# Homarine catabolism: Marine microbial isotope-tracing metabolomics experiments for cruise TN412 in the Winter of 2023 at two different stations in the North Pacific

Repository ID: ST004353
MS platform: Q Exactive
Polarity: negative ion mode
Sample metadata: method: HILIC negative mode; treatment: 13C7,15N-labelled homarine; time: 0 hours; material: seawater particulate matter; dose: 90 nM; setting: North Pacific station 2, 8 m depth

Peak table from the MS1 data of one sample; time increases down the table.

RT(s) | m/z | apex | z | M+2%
1468 | 325.891 | 7.4e4 | - | -
1468 | 128.046 | 7.0e4 | - | -
1468 | 146.054 | 6.3e4 | - | -
1468 | 333.880 | 6.1e4 | - | -
1468 | 288.887 | 5.7e4 | - | -
1468 | 147.019 | 4.8e4 | - | -
1469 | 118.040 | 4.7e5 | - | -
1469 | 182.955 | 2.8e5 | - | -
1469 | 194.057 | 1.5e5 | - | -
1469 | 136.014 | 1.4e5 | - | -
1469 | 180.077 | 1.2e5 | - | -
1469 | 230.068 | 8.8e4 | - | -
1469 | 165.049 | 8.7e4 | - | -
1469 | 77.013 | 8.3e4 | - | -
1469 | 80.013 | 8.0e4 | - | -
1469 | 537.821 | 7.2e4 | - | -
1469 | 451.852 | 7.2e4 | - | -
1469 | 184.072 | 5.8e4 | - | -
1469 | 151.014 | 5.4e4 | - | -
1470 | 72.992 | 5.1e5 | - | -
1470 | 100.003 | 3.3e5 | - | -
1470 | 247.931 | 1.8e5 | - | -
1470 | 137.054 | 1.1e5 | - | -
1470 | 115.050 | 1.1e5 | - | -
1470 | 217.073 | 1.0e5 | - | -
1470 | 171.040 | 9.1e4 | - | -
1470 | 200.057 | 9.1e4 | - | -
1470 | 220.084 | 7.3e4 | - | -
1470 | 96.044 | 7.3e4 | - | -
1470 | 157.061 | 6.6e4 | - | -
1470 | 144.019 | 6.1e4 | - | -
1471 | 206.937 | 1.2e5 | - | -
1471 | 121.003 | 8.9e4 | - | -
1471 | 83.000 | 7.5e4 | - | -
1471 | 227.916 | 5.5e4 | - | -
1472 | 313.903 | 1.1e5 | - | -
1472 | 165.030 | 9.5e4 | - | -
1472 | 122.043 | 6.9e4 | - | -
1473 | 419.867 | 1.5e5 | - | -
1473 | 143.107 | 2.0e5 | - | -
1473 | 258.909 | 1.7e5 | - | -
1473 | 196.072 | 9.1e4 | - | -
1474 | 61.017 | 4.4e5 | - | -
1474 | 434.844 | 2.4e5 | - | -
1474 | 89.023 | 1.1e5 | - | -
1474 | 172.051 | 9.4e4 | - | -
1474 | 108.044 | 8.2e4 | - | -
1475 | 328.879 | 4.7e5 | - | -
1475 | 378.874 | 2.7e5 | - | -
1475 | 149.035 | 2.2e5 | - | -
1475 | 248.927 | 2.2e5 | - | -
1475 | 162.030 | 2.0e5 | - | -
1475 | 443.853 | 1.6e5 | - | -
1476 | 262.908 | 5.1e5 | - | -
1476 | 357.884 | 3.0e5 | - | -
1476 | 176.046 | 2.5e5 | - | -
1476 | 128.034 | 2.5e5 | - | -
1476 | 135.055 | 2.2e5 | - | -
1476 | 124.014 | 1.7e5 | - | -
1477 | 283.906 | 5.1e5 | - | -
1477 | 394.851 | 3.5e5 | - | -
1477 | 102.019 | 2.1e5 | - | -
1477 | 156.041 | 1.6e5 | - | -
1477 | 71.013 | 1.6e5 | - | -
1477 | 314.918 | 1.1e5 | - | -
1478 | 120.019 | 3.7e5 | - | -
1478 | 117.019 | 1.4e5 | - | -
1479 | 115.075 | 3.4e5 | - | -
1479 | 165.041 | 2.2e5 | - | -
1479 | 157.123 | 1.9e5 | - | -
1479 | 115.039 | 1.9e5 | - | -
1479 | 167.057 | 1.1e5 | - | -
1480 | 443.354 | 3.1e5 | - | -
1480 | 101.023 | 3.0e5 | - | -
1480 | 109.003 | 1.8e5 | - | -
1480 | 168.972 | 1.6e5 | - | -
1481 | 674.777 | 3.5e5 | - | -
1481 | 463.351 | 3.3e5 | 2 | -
1481 | 215.074 | 2.5e5 | - | -
1481 | 73.028 | 2.2e5 | - | -
1481 | 238.913 | 1.4e5 | - | -
1482 | 337.390 | 3.3e5 | - | -
1482 | 390.372 | 2.9e5 | - | -
1482 | 458.859 | 2.4e5 | - | -
1482 | 92.049 | 2.0e5 | - | -
1483 | 727.762 | 3.4e5 | - | -
1483 | 569.315 | 2.0e5 | - | -
1484 | 80.964 | 5.3e5 | - | -
1484 | 503.824 | 3.4e5 | - | -
1484 | 93.033 | 3.1e5 | - | -
1484 | 160.051 | 3.1e5 | - | -
1484 | 717.446 | 1.8e5 | - | -
1485 | 61.001 | 4.5e5 | - | -
1485 | 549.817 | 2.9e5 | - | -
1485 | 101.035 | 2.9e5 | - | -
1485 | 110.043 | 2.5e5 | - | -
1485 | 182.056 | 2.4e5 | - | -
1485 | 91.021 | 2.3e5 | - | -
1485 | 69.016 | 2.0e5 | - | -
1485 | 87.044 | 3.8e5 | - | -
1485 | 357.386 | 3.5e5 | - | -
1485 | 155.045 | 2.5e5 | - | -
1485 | 168.041 | 2.4e5 | - | -
1485 | 185.971 | 1.5e5 | - | -
1486 | 98.035 | 3.8e5 | - | -
1486 | 154.061 | 2.8e5 | - | -
1486 | 126.019 | 2.3e5 | - | -
1486 | 822.753 | 1.6e5 | - | -
1486 | 208.954 | 1.3e5 | - | -
1487 | 549.318 | 2.5e5 | - | -
1488 | 313.918 | 2.6e5 | - | -
1488 | 629.785 | 2.1e5 | - | -
1488 | 207.953 | 2.0e5 | - | -
1488 | 199.955 | 2.0e5 | - | -
1489 | 111.055 | 5.1e5 | - | -
1489 | 84.019 | 3.7e5 | - | -
1489 | 193.073 | 2.0e5 | - | -
1490 | 243.919 | 2.3e5 | - | -
1490 | 87.019 | 2.2e5 | - | -
1490 | 79.029 | 2.1e5 | - | -
1490 | 226.862 | 1.7e5 | - | -
1491 | 689.448 | 4.6e5 | - | -
1491 | 112.039 | 2.6e5 | - | -
1491 | 648.452 | 2.6e5 | - | -
1492 | 315.402 | 3.5e5 | - | -
1492 | 61.001 | 3.4e5 | - | -
1492 | 61.115 | 2.5e5 | - | -
1493 | 72.008 | 4.3e5 | - | -
1493 | 67.029 | 4.1e5 | - | -
1493 | 110.024 | 3.6e5 | - | -
1493 | 76.003 | 3.5e5 | - | -
1493 | 129.030 | 3.0e5 | - | -
1493 | 644.298 | 2.3e5 | - | -
1493 | 115.050 | 2.0e5 | - | -
1493 | 574.821 | 2.0e5 | - | -
1494 | 738.112 | 4.2e5 | - | -
1494 | 576.803 | 3.2e5 | - | -
1494 | 292.912 | 2.6e5 | - | -
1494 | 115.014 | 2.5e5 | - | -
1494 | 610.824 | 4.1e5 | - | -
1494 | 758.784 | 4.0e5 | - | -
1494 | 860.380 | 3.7e5 | - | -
1494 | 171.960 | 3.7e5 | - | -
1494 | 833.742 | 3.2e5 | - | -
1494 | 102.019 | 2.5e5 | - | -
1494 | 626.128 | 2.1e5 | - | -
1494 | 116.034 | 1.8e5 | - | -
1494 | 157.122 | 1.7e5 | - | -
1495 | 697.106 | 4.3e5 | - | -
1496 | 139.050 | 5.0e5 | - | -
1496 | 85.040 | 3.8e5 | - | -
1496 | 609.788 | 3.7e5 | - | -
1496 | 760.088 | 3.5e5 | - | -
1496 | 100.039 | 3.4e5 | - | -
1496 | 97.003 | 3.1e5 | - | -
1496 | 87.008 | 2.7e5 | - | -
1496 | 245.958 | 2.4e5 | - | -
1497 | 150.030 | 5.1e5 | - | -
1497 | 143.107 | 1.6e5 | - | -
